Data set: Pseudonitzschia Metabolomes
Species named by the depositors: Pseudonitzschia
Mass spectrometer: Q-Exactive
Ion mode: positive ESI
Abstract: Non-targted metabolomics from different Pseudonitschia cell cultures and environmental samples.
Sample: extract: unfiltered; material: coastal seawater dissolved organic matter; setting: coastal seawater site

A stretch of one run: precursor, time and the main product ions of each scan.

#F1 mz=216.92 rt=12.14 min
```text
  80.948 | 1.00
  90.977 | 0.31
```

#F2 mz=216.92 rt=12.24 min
```text
  80.948 | 1.00
  90.977 | 0.26
```

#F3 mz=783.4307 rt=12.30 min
```text
  783.431 | 1.00
  555.222 | 0.49
  329.028 | 0.18
  270.986 | 0.11
  273.181 | 0.07
```

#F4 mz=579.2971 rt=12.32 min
```text
  579.297 | 1.00
  564.274 | 0.96
  421.239 | 0.17
  407.223 | 0.15
  422.248 | 0.12
  477.229 | 0.10
  504.251 | 0.09
  536.280 | 0.08
  476.217 | 0.07
  547.269 | 0.05
  508.283 | 0.05
  511.321 | 0.05
  489.229 | 0.04
```

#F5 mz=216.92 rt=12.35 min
```text
  80.948 | 1.00
  90.977 | 0.29
```

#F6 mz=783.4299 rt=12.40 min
```text
  783.431 | 1.00
  555.222 | 0.50
  329.028 | 0.18
  270.986 | 0.09
  273.181 | 0.05
```

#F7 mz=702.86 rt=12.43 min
```text
  226.952 | 1.00
  158.964 | 0.49
  90.977 | 0.34
  362.927 | 0.22
  430.914 | 0.05
  294.939 | 0.05
```

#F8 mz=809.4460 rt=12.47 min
```text
  809.446 | 1.00
  555.221 | 0.34
  581.237 | 0.24
  329.028 | 0.13
  270.986 | 0.13
  198.966 | 0.03
  605.385 | 0.03
  438.146 | 0.03
  299.198 | 0.02
  777.905 | 0.02
  737.751 | 0.02
  577.531 | 0.02
  685.435 | 0.02
  766.605 | 0.02
  648.717 | 0.02
  381.319 | 0.02
  153.010 | 0.02
  90.063 | 0.02
```

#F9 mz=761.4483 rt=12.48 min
```text
  535.433 | 1.00
  325.235 | 0.22
  551.248 | 0.13
  226.952 | 0.09
```

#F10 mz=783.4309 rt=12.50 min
```text
  783.431 | 1.00
  555.222 | 0.54
  329.029 | 0.15
  270.986 | 0.09
  273.180 | 0.06
  579.366 | 0.03
```

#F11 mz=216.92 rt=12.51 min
```text
  80.948 | 1.00
  90.977 | 0.29
```

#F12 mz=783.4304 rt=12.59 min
```text
  783.431 | 1.00
  555.222 | 0.51
  329.029 | 0.12
  270.985 | 0.08
  273.181 | 0.04
```

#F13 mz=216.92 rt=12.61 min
```text
  80.948 | 1.00
  90.977 | 0.26
```

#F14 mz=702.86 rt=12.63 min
```text
  226.952 | 1.00
  158.964 | 0.52
  90.977 | 0.39
  362.927 | 0.19
  430.914 | 0.05
  294.939 | 0.05
```

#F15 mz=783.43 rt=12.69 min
```text
  783.429 | 1.00
  555.222 | 0.45
  329.028 | 0.11
  270.986 | 0.10
  273.180 | 0.06
  288.995 | 0.06
  579.368 | 0.03
```

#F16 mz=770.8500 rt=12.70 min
```text
  226.952 | 1.00
  158.964 | 0.53
  90.977 | 0.34
  362.928 | 0.22
  430.916 | 0.11
```

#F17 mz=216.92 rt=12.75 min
```text
  80.948 | 1.00
  90.977 | 0.27
```

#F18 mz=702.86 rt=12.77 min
```text
  226.952 | 1.00
  158.964 | 0.50
  90.977 | 0.42
  362.927 | 0.19
  430.914 | 0.05
  294.939 | 0.05
```

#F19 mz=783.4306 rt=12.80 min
```text
  783.431 | 1.00
  555.222 | 0.52
  329.028 | 0.15
  270.987 | 0.10
  273.181 | 0.03
```

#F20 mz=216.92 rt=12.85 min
```text
  80.948 | 1.00
  90.977 | 0.30
```

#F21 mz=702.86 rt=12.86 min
```text
  226.952 | 1.00
  158.964 | 0.51
  90.977 | 0.38
  362.927 | 0.22
  294.940 | 0.06
```

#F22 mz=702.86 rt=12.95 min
```text
  226.952 | 1.00
  158.964 | 0.54
  90.977 | 0.36
  362.927 | 0.19
  294.939 | 0.05
  430.914 | 0.05
```

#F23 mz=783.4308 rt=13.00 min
```text
  783.430 | 1.00
  555.222 | 0.40
  329.028 | 0.12
  273.180 | 0.08
  579.362 | 0.07
  647.449 | 0.07
  270.986 | 0.05
  766.158 | 0.02
  424.872 | 0.02
  125.077 | 0.02
```

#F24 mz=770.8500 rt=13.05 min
```text
  226.952 | 1.00
  158.964 | 0.44
  90.977 | 0.31
  362.927 | 0.26
  430.914 | 0.11
  294.940 | 0.05
```

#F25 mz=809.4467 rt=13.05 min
```text
  809.447 | 1.00
  555.222 | 0.26
  581.238 | 0.19
  329.027 | 0.14
  270.986 | 0.13
  273.181 | 0.05
  198.965 | 0.04
  299.196 | 0.02
  288.997 | 0.02
  228.976 | 0.01
  202.119 | 0.01
```

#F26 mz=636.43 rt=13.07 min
```text
  636.430 | 1.00
  226.952 | 0.95
  90.977 | 0.60
  158.964 | 0.56
  227.955 | 0.27
  228.956 | 0.17
  159.968 | 0.11
  622.746 | 0.10
  396.216 | 0.09
  625.179 | 0.09
  438.228 | 0.07
  160.968 | 0.07
  362.925 | 0.06
  364.933 | 0.04
  420.220 | 0.04
```

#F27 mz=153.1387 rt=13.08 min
```text
  153.139 | 1.00
  89.002 | 0.66
  98.007 | 0.34
  117.960 | 0.21
  112.018 | 0.20
  135.970 | 0.13
  101.011 | 0.12
  100.014 | 0.09
  140.976 | 0.07
  88.004 | 0.07
  118.968 | 0.04
  79.997 | 0.04
  97.010 | 0.04
  115.964 | 0.03
```

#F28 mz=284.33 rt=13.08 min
```text
  284.331 | 1.00
  236.975 | 0.93
  218.964 | 0.53
  237.937 | 0.50
  208.980 | 0.43
  237.977 | 0.38
  219.967 | 0.23
  190.969 | 0.14
  188.973 | 0.13
  117.960 | 0.11
  115.964 | 0.11
  255.947 | 0.08
  206.984 | 0.07
  209.983 | 0.07
  241.980 | 0.06
  237.957 | 0.06
  254.985 | 0.05
  214.973 | 0.05
  156.991 | 0.05
  196.963 | 0.05
  133.974 | 0.04
  84.960 | 0.04
  135.970 | 0.04
  226.991 | 0.04
  259.990 | 0.04
```

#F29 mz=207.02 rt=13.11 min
```text
  115.964 | 1.00
  133.975 | 0.42
  184.002 | 0.13
  156.991 | 0.08
  116.972 | 0.07
  165.991 | 0.07
```

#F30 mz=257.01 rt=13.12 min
```text
  150.014 | 1.00
  228.986 | 0.52
  252.002 | 0.33
  233.991 | 0.26
  210.975 | 0.25
  132.004 | 0.21
  246.996 | 0.19
  122.019 | 0.15
  208.979 | 0.06
  124.015 | 0.05
  200.991 | 0.05
  173.030 | 0.05
  147.031 | 0.05
  99.003 | 0.04
```
